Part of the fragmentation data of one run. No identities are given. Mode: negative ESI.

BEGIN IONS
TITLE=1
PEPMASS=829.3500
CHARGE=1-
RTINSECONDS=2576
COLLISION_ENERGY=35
289.3502 19
339.3810 20
494.3487 18
654.3925 36
668.1813 35
722.2502 18
734.3530 23
743.1486 21
786.5463 28
812.4700 100
END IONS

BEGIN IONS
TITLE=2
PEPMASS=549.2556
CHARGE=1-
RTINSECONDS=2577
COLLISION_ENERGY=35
311.0638 2
503.2150 100
END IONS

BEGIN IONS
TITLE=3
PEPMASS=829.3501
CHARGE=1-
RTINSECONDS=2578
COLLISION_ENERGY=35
270.2968 30
299.2864 51
300.2035 37
650.4021 53
653.4808 50
654.2664 79
668.3211 100
776.4592 35
782.5203 31
812.6960 30
END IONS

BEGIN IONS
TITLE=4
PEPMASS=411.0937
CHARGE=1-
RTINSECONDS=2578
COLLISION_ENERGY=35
163.0914 8
248.9288 5
350.9724 3
367.1011 100
383.1819 6
392.7289 40
396.4772 5
END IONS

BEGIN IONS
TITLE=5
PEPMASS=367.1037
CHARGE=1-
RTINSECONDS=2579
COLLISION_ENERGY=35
117.0432 4
118.9225 100
163.0963 7
191.1007 7
END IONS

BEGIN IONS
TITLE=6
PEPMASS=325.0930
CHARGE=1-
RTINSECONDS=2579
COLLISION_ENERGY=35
101.0077 11
113.0056 9
118.9597 60
142.9491 4
159.0550 8
161.0278 47
162.9529 100
END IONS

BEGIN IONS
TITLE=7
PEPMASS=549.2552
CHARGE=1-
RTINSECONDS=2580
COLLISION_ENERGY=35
311.1028 3
503.2208 100
END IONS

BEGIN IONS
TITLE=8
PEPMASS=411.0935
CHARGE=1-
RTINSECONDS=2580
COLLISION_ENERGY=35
135.0709 6
228.0391 7
243.1130 10
249.2360 6
295.2943 17
297.3496 7
365.0713 6
366.0225 8
367.1557 100
396.2061 8
END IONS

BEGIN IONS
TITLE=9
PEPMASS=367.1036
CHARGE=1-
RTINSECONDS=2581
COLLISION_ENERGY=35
117.0027 4
118.9691 100
163.0582 9
191.1185 5
203.0592 5
END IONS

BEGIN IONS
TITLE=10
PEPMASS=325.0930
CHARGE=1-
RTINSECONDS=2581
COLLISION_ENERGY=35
100.9055 11
112.9984 8
119.0431 54
143.0423 3
159.0088 6
161.0614 47
162.9924 100
END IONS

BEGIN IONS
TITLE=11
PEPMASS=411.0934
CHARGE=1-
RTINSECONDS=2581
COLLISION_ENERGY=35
119.0148 17
206.9659 11
240.9941 11
243.9764 11
258.9973 15
296.2551 6
367.1876 100
END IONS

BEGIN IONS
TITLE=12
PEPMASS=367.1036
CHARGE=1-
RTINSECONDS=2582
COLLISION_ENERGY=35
116.9257 3
119.0230 100
163.0344 9
191.0818 7
203.0772 4
END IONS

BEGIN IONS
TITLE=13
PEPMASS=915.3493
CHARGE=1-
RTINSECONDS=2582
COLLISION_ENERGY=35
419.9443 7
577.2530 8
687.4476 6
739.4207 100
795.2930 9
827.3659 9
835.4520 19
871.7932 24
896.8827 30
897.5850 14
END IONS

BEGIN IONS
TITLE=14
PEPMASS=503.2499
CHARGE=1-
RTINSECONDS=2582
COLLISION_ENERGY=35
148.9869 100
191.0756 50
220.8734 74
251.1348 54
293.1577 62
299.2092 26
311.0307 92
371.1989 26
485.3765 88
488.2302 49
END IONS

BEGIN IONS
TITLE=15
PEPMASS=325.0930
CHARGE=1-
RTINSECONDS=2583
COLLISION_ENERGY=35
101.0544 11
113.0010 9
118.9982 55
143.0458 3
158.9992 6
161.0513 48
162.9613 100
END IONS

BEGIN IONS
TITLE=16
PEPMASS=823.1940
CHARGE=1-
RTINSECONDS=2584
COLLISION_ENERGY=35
367.1474 70
410.8978 100
417.2933 13
609.0258 10
646.6540 22
659.1465 12
725.2614 89
779.2253 27
804.2274 9
805.3206 40
END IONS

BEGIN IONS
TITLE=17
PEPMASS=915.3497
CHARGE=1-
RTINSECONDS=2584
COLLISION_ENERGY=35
567.0500 8
735.0768 13
738.5689 16
739.5023 100
743.0777 14
771.2219 15
785.3690 10
813.5651 12
871.3935 15
897.4426 50
END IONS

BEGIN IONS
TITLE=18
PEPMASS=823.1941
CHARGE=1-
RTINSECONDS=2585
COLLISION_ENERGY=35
367.1358 54
410.7864 100
417.1667 22
630.3428 20
647.5454 18
725.2307 92
778.1519 20
779.1422 51
804.7498 22
805.4210 26
END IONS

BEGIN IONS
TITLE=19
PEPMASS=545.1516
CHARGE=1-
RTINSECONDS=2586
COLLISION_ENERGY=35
175.0112 37
193.0555 68
337.2570 66
355.1370 27
399.2595 61
417.0538 61
485.2006 74
501.2442 43
503.1918 45
527.2584 100
END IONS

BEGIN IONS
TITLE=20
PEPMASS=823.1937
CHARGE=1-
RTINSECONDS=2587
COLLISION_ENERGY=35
367.1595 42
410.8988 100
471.3354 7
630.2191 7
645.7102 7
647.4136 10
725.3017 46
763.1421 13
779.1078 14
805.1060 17
END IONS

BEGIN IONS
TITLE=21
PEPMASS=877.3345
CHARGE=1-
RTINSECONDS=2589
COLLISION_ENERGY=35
410.9249 18
465.1700 15
565.1662 7
747.1155 40
789.0869 100
791.0429 25
833.1138 47
841.2447 12
858.4507 10
859.3948 26
END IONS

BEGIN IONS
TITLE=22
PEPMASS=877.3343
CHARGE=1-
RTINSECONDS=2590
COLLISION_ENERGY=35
410.8555 16
567.3708 12
700.8704 14
744.8218 13
747.1556 100
789.0393 90
790.4718 13
791.1489 33
833.1198 77
859.3126 36
END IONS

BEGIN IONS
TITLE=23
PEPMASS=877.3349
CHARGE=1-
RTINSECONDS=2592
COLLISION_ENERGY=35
411.0467 22
705.1842 9
715.2144 20
744.4319 11
747.0206 63
789.1202 100
791.1891 37
833.0916 63
858.8524 41
859.7616 29
END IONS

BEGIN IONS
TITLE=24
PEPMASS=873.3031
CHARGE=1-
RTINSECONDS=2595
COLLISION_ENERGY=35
547.6841 43
580.6216 34
698.3785 65
717.6876 40
743.9262 39
759.4597 28
830.3030 100
831.0550 39
842.3044 79
856.2741 88
END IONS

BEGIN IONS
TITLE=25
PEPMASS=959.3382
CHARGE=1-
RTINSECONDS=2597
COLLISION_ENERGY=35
489.1343 28
617.4986 26
781.2575 24
797.1300 34
806.4753 42
869.5237 32
872.6171 91
915.5599 53
941.4445 100
944.5107 80
END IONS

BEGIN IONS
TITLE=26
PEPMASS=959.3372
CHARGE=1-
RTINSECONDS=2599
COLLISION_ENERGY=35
563.1377 20
640.8876 29
647.4418 23
749.4797 33
783.6375 23
809.4926 25
821.6129 70
851.1949 25
915.3983 100
941.3242 62
END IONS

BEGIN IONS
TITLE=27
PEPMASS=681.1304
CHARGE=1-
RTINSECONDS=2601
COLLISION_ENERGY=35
503.5000 9
504.3228 23
505.4166 100
519.3510 18
543.1631 22
619.2971 11
636.3371 19
637.1855 9
662.3217 25
663.2963 42
END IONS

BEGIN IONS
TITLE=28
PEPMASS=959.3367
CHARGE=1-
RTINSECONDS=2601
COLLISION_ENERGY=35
632.0283 31
665.2269 58
680.4676 33
707.3336 43
779.2662 46
801.1206 56
843.9037 34
873.3799 54
899.3397 52
915.3987 100
END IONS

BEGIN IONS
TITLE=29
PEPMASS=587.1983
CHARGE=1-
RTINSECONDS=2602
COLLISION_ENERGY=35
173.1002 11
413.2626 56
417.3374 4
431.1595 100
449.3242 18
569.0426 5
END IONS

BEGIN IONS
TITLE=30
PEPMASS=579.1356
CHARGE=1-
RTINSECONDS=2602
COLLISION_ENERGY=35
284.2524 14
285.0468 100
309.1344 3
327.2310 9
357.2594 3
429.1453 2
447.1476 83
459.1409 4
561.0939 4
END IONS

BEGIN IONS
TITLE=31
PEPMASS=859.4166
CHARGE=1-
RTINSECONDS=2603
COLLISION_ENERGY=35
359.3162 6
508.3617 5
521.4221 17
681.3951 5
682.5838 9
683.3757 36
779.5756 6
823.4012 5
840.5904 34
841.3759 100
END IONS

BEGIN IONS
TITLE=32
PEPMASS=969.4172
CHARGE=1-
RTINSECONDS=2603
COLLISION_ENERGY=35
359.3474 33
417.2006 100
485.0468 72
562.9619 33
609.4597 39
793.3181 80
807.5521 43
879.6806 37
883.0590 42
951.3093 72
END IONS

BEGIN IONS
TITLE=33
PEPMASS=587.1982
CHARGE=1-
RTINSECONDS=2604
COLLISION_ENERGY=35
173.0757 12
413.2434 51
417.1834 2
431.1024 100
449.2302 17
569.2083 3
END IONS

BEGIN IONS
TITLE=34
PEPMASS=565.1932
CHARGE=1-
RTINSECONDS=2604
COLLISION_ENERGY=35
327.2004 57
339.2454 100
356.2309 5
356.8804 13
505.2257 3
518.7035 2
547.3811 5
END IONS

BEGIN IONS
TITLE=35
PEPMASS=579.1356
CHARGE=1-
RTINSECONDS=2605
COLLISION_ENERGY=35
284.2241 13
285.0520 100
309.0776 3
327.1843 8
357.1285 3
429.1498 3
447.1185 88
459.2134 4
561.3447 3
END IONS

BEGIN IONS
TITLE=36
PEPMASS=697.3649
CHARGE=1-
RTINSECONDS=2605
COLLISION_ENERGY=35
341.3873 10
359.3452 18
503.3380 19
521.3072 39
567.2255 7
617.4278 13
637.3458 11
653.2609 20
678.5235 39
679.4532 100
END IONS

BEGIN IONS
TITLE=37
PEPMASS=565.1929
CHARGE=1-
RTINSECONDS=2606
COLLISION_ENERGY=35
207.0763 2
327.2266 62
339.2219 100
355.9725 3
356.8392 15
505.1785 3
518.6846 5
547.1091 3
END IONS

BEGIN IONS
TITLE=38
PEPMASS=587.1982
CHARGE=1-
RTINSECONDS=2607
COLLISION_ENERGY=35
173.0421 11
413.2212 49
431.2376 100
449.2224 18
569.3585 2
END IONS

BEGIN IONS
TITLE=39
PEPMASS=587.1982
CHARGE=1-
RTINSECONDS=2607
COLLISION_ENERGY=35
173.1198 16
413.1458 24
414.1456 58
415.2601 15
431.1389 46
432.2406 100
433.1633 31
449.2115 11
450.2424 20
545.3666 8
END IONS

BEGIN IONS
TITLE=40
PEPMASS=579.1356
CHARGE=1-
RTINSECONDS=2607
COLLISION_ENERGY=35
284.0798 7
285.0999 100
309.1456 3
327.1342 9
357.1461 4
429.1524 2
447.1913 81
459.1512 4
561.3613 2
END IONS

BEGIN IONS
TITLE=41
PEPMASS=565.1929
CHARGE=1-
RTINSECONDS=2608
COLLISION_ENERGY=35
327.1337 64
339.1965 100
356.1771 3
356.8906 15
518.9727 3
END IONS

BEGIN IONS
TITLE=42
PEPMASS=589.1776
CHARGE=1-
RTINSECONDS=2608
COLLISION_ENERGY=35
173.0386 18
174.1438 7
413.1609 29
414.1825 53
415.2188 24
431.1619 49
432.2269 100
433.1273 35
449.2807 8
450.2052 18
END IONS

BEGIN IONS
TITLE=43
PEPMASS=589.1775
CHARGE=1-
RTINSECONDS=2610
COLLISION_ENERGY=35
173.0508 12
413.2474 31
414.1940 49
415.2627 22
417.1741 9
431.1684 45
432.1885 100
433.2472 39
450.1910 18
571.3788 11
END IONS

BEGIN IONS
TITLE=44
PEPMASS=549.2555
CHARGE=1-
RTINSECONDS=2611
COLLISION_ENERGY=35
311.1041 2
503.2294 100
530.2006 3
531.3156 4
END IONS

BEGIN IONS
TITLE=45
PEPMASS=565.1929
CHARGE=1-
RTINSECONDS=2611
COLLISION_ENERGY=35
327.2262 47
328.2173 6
339.1660 100
340.2603 8
356.1715 7
356.8802 16
505.0147 2
518.3583 8
547.3357 11
END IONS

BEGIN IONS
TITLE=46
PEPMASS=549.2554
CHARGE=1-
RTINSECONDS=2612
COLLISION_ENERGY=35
311.0383 4
503.1393 100
531.3340 2
END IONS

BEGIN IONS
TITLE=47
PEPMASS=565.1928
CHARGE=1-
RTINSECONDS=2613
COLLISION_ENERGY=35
327.2078 67
328.2786 25
339.1438 100
340.2206 42
356.2501 12
356.9685 13
357.8358 3
505.4210 4
518.3902 6
547.3898 18
END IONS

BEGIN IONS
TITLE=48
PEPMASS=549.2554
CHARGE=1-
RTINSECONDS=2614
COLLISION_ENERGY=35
311.0496 3
503.1872 100
END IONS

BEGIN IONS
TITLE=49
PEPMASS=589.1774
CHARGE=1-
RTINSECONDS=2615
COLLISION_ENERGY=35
414.3179 54
415.1545 75
417.2258 84
418.3628 41
433.1949 63
434.3082 48
447.1357 40
529.2975 42
545.6719 50
546.3169 100
END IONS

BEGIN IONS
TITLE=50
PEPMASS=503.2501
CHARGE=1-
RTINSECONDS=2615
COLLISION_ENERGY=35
148.9349 11
191.1489 8
220.8103 5
250.7600 5
275.1742 4
293.1041 7
311.0244 7
468.3965 3
484.2385 96
485.2432 100
END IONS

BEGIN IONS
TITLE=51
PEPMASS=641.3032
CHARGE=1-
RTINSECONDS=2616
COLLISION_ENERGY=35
405.3878 2
447.3334 5
465.3284 100
579.4098 8
581.3361 7
623.3569 16
END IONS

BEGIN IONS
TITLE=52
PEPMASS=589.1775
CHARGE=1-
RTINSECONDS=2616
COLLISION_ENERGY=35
415.2071 69
416.2018 44
417.1950 74
418.2259 93
433.2474 50
460.1010 49
545.3431 91
560.1360 51
571.1327 63
572.3230 100
END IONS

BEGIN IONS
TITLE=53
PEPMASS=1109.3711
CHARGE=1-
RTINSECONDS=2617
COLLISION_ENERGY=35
572.3001 5
741.1766 4
767.5493 7
777.1261 5
933.3607 100
947.6938 6
980.1194 6
1065.5931 7
1076.8893 3
1091.4712 5
END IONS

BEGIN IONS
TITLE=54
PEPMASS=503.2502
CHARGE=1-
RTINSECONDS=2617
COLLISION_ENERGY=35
148.9781 5
191.1399 4
220.8898 3
293.1748 6
311.1292 5
383.2516 4
469.2882 7
484.5065 72
485.3982 100
487.4118 3
END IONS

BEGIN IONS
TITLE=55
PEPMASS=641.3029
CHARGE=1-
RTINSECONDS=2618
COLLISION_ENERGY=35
447.3677 5
465.2917 100
579.4348 6
581.2880 6
623.2966 16
END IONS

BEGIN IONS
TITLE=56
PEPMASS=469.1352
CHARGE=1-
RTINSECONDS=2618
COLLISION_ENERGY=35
161.0107 5
305.1082 2
325.0882 100
367.1663 13
END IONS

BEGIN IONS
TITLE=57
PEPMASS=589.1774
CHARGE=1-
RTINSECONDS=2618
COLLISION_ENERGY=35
301.1667 85
302.1832 49
417.2210 45
448.0798 50
544.1398 35
546.2311 74
559.6825 53
560.4429 51
571.5610 46
572.3452 100
END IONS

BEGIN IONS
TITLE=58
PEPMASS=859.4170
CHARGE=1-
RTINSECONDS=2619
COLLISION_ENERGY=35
359.3986 4
503.3921 4
521.4415 18
665.3578 4
682.4078 5
683.4900 30
799.2803 6
823.4160 6
840.5432 26
841.4200 100
END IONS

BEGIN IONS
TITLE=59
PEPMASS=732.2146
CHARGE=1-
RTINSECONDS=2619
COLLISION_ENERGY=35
269.0549 56
462.1971 19
545.1828 31
563.2684 91
605.2023 100
714.2476 3
END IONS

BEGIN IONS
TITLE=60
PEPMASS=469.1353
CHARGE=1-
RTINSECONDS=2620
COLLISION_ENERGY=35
161.0385 7
305.2197 2
325.1769 100
367.1573 11
407.0853 3
425.0768 3
END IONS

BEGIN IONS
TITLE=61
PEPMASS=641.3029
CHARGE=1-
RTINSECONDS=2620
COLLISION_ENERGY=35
405.4114 2
447.4202 6
465.3151 100
579.3925 6
581.3897 7
623.3312 17
END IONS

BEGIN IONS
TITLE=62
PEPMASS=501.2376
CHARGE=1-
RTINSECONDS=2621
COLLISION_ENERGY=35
467.2469 4
483.3020 100
485.2843 3
END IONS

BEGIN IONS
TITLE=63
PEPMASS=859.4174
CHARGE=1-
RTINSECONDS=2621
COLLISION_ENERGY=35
521.4800 17
679.3391 4
681.5051 5
682.5637 6
683.3684 35
779.4683 4
799.4398 6
823.4113 6
840.5029 29
841.4083 100
END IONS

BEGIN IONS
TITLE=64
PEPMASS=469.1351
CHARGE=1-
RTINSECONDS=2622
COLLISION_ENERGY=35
161.0287 6
305.1752 3
325.0699 100
367.1597 13
425.2638 2
END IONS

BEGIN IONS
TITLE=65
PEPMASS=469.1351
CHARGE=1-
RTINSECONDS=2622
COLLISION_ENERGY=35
160.9951 7
163.0134 2
305.1495 3
325.0403 100
326.1412 38
367.0271 10
368.1738 5
425.1430 3
END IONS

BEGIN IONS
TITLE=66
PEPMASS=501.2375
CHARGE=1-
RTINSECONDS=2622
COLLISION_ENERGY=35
467.2794 5
483.2627 100
485.3613 3
END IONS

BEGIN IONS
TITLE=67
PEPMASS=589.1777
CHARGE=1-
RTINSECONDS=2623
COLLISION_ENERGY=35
175.1310 10
302.1844 11
373.3788 14
415.2911 49
529.2692 13
531.4290 23
545.2944 13
547.2514 47
555.3482 13
573.3609 100
END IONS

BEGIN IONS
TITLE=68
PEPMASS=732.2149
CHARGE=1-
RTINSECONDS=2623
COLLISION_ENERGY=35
269.1034 58
462.2313 19
545.2184 36
563.1310 88
569.2656 4
605.1437 100
713.4047 2
714.3126 2
END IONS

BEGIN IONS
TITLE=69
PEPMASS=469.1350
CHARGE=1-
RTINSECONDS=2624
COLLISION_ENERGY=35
161.0865 7
305.1852 3
325.0908 100
326.2025 18
367.1204 11
368.2222 3
425.0437 3
END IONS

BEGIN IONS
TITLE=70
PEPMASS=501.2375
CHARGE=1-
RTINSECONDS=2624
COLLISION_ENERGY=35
381.3150 2
467.3270 5
483.2332 100
485.2368 2
END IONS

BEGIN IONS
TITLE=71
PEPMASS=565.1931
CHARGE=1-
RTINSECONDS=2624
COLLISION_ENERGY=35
191.0778 23
328.1653 48
329.3706 35
339.3602 48
340.2858 100
341.1873 34
357.1558 20
360.1207 22
548.3608 19
549.4611 20
END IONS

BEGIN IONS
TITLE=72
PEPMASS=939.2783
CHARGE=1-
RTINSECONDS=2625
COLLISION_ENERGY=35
495.1859 50
561.3135 24
579.2732 33
632.1419 39
636.8002 62
759.3796 52
879.6420 33
895.4654 100
907.3139 39
921.4536 59
END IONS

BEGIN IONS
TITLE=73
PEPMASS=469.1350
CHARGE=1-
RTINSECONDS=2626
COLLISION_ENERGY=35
161.0898 7
163.0956 2
305.2040 4
325.1335 100
326.2115 57
367.1254 10
368.1657 6
425.0389 2
425.9680 2
452.2776 2
END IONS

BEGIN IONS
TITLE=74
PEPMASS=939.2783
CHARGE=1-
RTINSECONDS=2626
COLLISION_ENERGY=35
310.0944 32
371.3897 57
559.2856 42
563.1669 34
635.1485 39
762.9446 23
763.5761 68
774.5237 37
877.2872 49
921.3290 100
END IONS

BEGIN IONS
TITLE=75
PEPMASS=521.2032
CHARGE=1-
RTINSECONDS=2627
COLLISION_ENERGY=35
227.1578 29
329.1646 100
358.9233 60
363.2930 2
388.8693 4
503.2878 4
END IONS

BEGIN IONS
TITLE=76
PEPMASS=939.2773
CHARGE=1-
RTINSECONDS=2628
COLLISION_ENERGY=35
492.9561 19
587.2560 31
605.1265 13
617.3264 26
637.2578 11
763.3813 100
800.3592 14
849.3766 14
911.2209 35
921.3707 14
END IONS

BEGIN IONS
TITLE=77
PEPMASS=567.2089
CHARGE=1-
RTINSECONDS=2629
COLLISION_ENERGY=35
191.0640 80
277.0306 55
327.0773 52
339.1771 70
340.0914 51
357.0510 83
359.0844 100
519.2595 58
520.2111 50
549.3610 76
END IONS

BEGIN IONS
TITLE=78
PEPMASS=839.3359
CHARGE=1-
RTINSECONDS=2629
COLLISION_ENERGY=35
682.3474 2
747.3054 28
779.2546 56
789.3760 9
807.2879 100
821.2115 13
END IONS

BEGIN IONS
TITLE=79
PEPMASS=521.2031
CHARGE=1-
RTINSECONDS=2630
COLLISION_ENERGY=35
227.1592 24
329.2544 100
358.9100 54
389.1329 2
461.2547 3
503.0753 6
END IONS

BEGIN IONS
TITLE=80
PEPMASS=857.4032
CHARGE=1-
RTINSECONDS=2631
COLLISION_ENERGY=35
357.3894 7
519.4876 17
592.5306 6
593.4031 6
681.4152 37
682.2829 6
683.2566 7
700.2335 10
701.3693 11
839.3484 100
END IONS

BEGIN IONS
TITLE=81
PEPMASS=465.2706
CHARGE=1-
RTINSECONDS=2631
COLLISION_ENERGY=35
285.2575 49
303.2464 100
317.2664 3
327.3016 3
447.3240 35
END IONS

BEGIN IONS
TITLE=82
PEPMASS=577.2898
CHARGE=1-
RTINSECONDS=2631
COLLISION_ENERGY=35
163.0824 9
413.1421 44
431.2346 24
461.1736 19
489.1183 4
513.3972 100
517.3281 4
531.0033 54
533.2103 9
559.4138 10
END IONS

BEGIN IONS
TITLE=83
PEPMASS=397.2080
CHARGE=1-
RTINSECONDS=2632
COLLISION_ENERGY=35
159.1139 17
191.1840 17
193.0277 100
206.8649 18
245.1951 26
277.3401 32
307.3289 27
308.9476 42
379.4080 82
382.2896 28
END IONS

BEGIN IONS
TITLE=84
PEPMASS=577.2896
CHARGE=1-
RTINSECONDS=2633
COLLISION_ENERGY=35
163.0783 3
413.2136 23
415.1975 5
431.2962 21
461.2889 18
513.3823 100
517.3578 6
531.1242 63
533.2983 8
559.0831 11
END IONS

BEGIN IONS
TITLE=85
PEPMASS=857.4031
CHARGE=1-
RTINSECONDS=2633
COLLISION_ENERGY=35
357.4270 5
519.3981 14
593.2239 5
681.3881 32
682.3121 11
683.4016 9
700.2565 18
701.3176 11
838.3510 5
839.3748 100
END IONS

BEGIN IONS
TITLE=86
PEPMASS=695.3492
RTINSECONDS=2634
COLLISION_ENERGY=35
269.0621 100
311.1884 6
403.2074 8
431.2300 14
519.3201 12
533.2340 6
545.2814 35
563.1124 33
651.1950 11
677.4260 32
END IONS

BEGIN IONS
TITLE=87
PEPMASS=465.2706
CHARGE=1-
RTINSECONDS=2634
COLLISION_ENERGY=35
285.3255 55
303.3014 100
327.3318 5
333.2194 3
447.3924 35
END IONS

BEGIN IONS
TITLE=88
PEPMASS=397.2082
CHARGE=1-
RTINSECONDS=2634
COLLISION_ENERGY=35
207.0826 39
235.1024 100
277.0150 16
314.9811 22
320.8102 48
329.1934 22
337.1187 32
339.4016 19
353.2541 99
379.2107 55
END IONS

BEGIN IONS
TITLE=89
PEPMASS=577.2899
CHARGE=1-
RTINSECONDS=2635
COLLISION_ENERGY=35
413.2379 13
431.3020 10
457.1393 4
461.3040 8
513.3963 100
517.2310 3
530.5381 17
531.1812 43
535.0847 4
559.2792 10
END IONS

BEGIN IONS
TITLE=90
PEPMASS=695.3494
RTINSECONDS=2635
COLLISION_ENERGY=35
269.1596 100
431.1880 13
443.1813 11
519.3134 7
545.1358 41
563.2228 26
575.1812 6
651.4319 8
676.7833 6
677.4953 18
END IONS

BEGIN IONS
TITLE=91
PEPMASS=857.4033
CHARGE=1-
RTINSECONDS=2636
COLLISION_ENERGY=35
519.3431 19
551.3201 6
592.4623 7
593.3436 5
681.4349 34
682.4059 6
683.2461 6
700.2238 14
701.2294 9
839.4573 100
END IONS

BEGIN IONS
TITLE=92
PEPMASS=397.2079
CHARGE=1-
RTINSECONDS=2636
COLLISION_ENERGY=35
148.9187 24
159.0923 25
207.0330 56
235.1960 80
276.9974 100
315.2554 24
339.0294 37
353.3149 53
379.0376 81
382.2003 37
END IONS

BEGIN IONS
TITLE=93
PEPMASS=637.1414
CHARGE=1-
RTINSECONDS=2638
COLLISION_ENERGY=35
284.0968 44
299.0140 100
337.1665 4
618.4300 5
619.3261 5
END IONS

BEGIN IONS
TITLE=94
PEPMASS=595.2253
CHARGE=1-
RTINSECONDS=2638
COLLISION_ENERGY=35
270.1163 19
301.2681 20
419.2440 67
431.2094 21
433.0102 28
461.4497 18
463.3050 100
472.0661 31
551.3316 96
577.3784 98
END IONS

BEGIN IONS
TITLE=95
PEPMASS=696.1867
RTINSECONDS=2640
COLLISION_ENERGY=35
269.1136 100
270.1866 13
311.0933 5
431.2321 7
443.1872 9
519.3253 4
545.1268 16
546.2006 5
563.2029 16
677.3267 10
END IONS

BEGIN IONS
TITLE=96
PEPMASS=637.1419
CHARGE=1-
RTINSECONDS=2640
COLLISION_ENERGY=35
223.1348 3
284.1150 44
299.0606 100
337.1339 3
413.1960 4
431.3007 2
461.0917 3
618.3429 6
619.2608 7
END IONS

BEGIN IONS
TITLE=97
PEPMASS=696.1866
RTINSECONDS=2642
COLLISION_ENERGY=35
269.0230 100
270.0904 12
311.0526 5
431.2068 4
443.1964 11
519.3564 4
545.2120 12
546.2575 4
563.1738 14
677.3307 11
END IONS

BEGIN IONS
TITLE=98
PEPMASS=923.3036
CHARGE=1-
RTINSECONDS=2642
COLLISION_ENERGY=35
599.2958 27
671.2766 3
701.1776 11
743.2711 2
761.3155 100
END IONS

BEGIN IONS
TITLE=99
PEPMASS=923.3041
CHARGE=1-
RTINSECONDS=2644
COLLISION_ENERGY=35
599.2149 35
671.3598 3
701.2708 8
743.4122 2
761.2159 100
END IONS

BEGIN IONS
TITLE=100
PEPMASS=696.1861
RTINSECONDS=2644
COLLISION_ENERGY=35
269.1078 100
270.0992 12
311.0728 6
431.2429 4
443.1470 11
519.3096 4
545.1230 10
563.1291 14
564.3083 3
677.3169 9
END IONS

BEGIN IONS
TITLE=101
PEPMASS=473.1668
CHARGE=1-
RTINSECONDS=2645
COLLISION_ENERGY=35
148.9479 5
164.0680 8
179.0201 21
191.0771 9
233.1167 31
293.1658 100
399.2071 2
END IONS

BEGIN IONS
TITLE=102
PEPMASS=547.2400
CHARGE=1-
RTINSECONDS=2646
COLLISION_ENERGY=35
293.2418 3
311.0609 24
500.5490 3
501.2038 2
503.1534 100
END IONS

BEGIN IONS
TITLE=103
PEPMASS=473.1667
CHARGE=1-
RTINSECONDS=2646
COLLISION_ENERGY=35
148.9212 3
160.8108 2
164.0368 10
179.0186 18
191.0430 8
223.1888 2
233.1199 27
293.0611 100
399.1750 6
455.2180 3
END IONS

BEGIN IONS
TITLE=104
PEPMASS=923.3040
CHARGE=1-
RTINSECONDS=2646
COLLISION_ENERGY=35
599.2806 31
641.2917 3
701.2582 10
743.2702 2
761.2319 100
END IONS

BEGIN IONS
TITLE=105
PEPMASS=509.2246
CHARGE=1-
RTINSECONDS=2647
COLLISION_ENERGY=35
263.0031 3
347.3166 13
449.3749 3
462.7387 6
463.3856 100
465.1317 3
473.3231 14
490.4050 2
491.3934 15
END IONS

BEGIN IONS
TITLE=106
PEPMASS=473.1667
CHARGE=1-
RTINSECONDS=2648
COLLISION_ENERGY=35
149.0022 3
164.1125 10
179.0899 22
191.0464 11
233.0265 30
269.0977 3
293.1572 100
399.2331 7
417.2967 3
END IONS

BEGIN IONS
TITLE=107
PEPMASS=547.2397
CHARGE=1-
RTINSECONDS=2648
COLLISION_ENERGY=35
192.9942 9
311.0543 20
371.2679 14
415.1718 9
443.1823 11
487.3592 19
503.1682 14
504.2271 100
529.2983 24
530.2621 9
END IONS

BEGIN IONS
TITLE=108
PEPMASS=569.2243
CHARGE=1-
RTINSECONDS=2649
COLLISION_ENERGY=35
399.2544 80
417.2071 82
457.1799 48
465.3214 36
521.2536 56
525.1221 100
539.2921 36
546.8274 68
550.6481 71
551.3972 96
END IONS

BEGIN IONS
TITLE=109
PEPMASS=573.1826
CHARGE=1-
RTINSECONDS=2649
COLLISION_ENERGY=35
191.0221 14
221.1608 6
235.0982 11
247.1359 4
250.1223 4
265.1572 100
409.2162 6
529.2812 3
541.2458 3
555.2816 3
END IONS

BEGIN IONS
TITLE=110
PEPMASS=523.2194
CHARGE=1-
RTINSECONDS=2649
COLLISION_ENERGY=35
329.3727 3
343.2935 5
347.2529 8
361.2231 100
493.2680 2
END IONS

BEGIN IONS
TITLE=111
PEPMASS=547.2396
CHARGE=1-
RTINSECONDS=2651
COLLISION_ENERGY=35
209.0793 32
311.0796 31
371.1146 48
415.3761 34
487.0479 45
503.3046 74
504.1679 100
505.2932 39
529.2786 45
530.2136 34
END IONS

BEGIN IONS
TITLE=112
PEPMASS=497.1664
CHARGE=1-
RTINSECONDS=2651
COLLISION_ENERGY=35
162.9387 100
171.0542 14
189.1464 23
195.1393 12
237.0692 11
273.0186 15
325.0983 15
333.1231 74
359.1880 9
479.2028 71
END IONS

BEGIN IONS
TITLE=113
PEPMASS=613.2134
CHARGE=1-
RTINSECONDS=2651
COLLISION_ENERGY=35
399.1337 40
417.2060 45
451.2897 3
473.1629 3
539.1705 35
551.3094 4
567.2206 2
569.2034 100
595.2210 23
END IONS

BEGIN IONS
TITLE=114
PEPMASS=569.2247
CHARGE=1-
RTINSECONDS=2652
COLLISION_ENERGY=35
399.1710 41
407.2811 34
417.2659 51
453.3919 54
478.9263 20
523.1606 44
524.4683 30
525.1581 33
550.4240 30
551.3250 100
END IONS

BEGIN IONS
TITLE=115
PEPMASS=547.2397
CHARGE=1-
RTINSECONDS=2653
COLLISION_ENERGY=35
192.9227 26
310.9469 45
325.3373 32
371.2663 41
372.2859 29
487.3344 37
488.4191 21
503.9839 100
529.1923 55
530.2857 30
END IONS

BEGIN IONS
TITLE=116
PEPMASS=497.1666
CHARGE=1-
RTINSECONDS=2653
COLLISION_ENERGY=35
163.0865 100
171.0505 10
177.1535 12
189.1133 20
195.0562 13
237.0957 11
273.1669 10
333.0908 64
478.6743 20
479.3548 62
END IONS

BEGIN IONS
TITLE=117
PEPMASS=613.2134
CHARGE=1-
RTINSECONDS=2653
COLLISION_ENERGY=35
373.1515 2
399.1617 36
417.1412 42
539.2530 36
551.3002 5
569.1803 100
595.2966 22
END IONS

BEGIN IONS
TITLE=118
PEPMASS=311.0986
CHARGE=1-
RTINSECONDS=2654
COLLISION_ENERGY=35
147.0626 30
267.0717 2
283.1394 100
293.1910 2
295.8805 2
END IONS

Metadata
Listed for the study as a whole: Petroselinum crispum, blank sample
Mass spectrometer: LTQ-FT (Thermo Fisher Scientific)
This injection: treatment: greenhouse grown, 34S labeled; cultivar: Paramount; tissue: shoot; organism: Petroselinum crispum
Title: LC-MS analysis of parsley
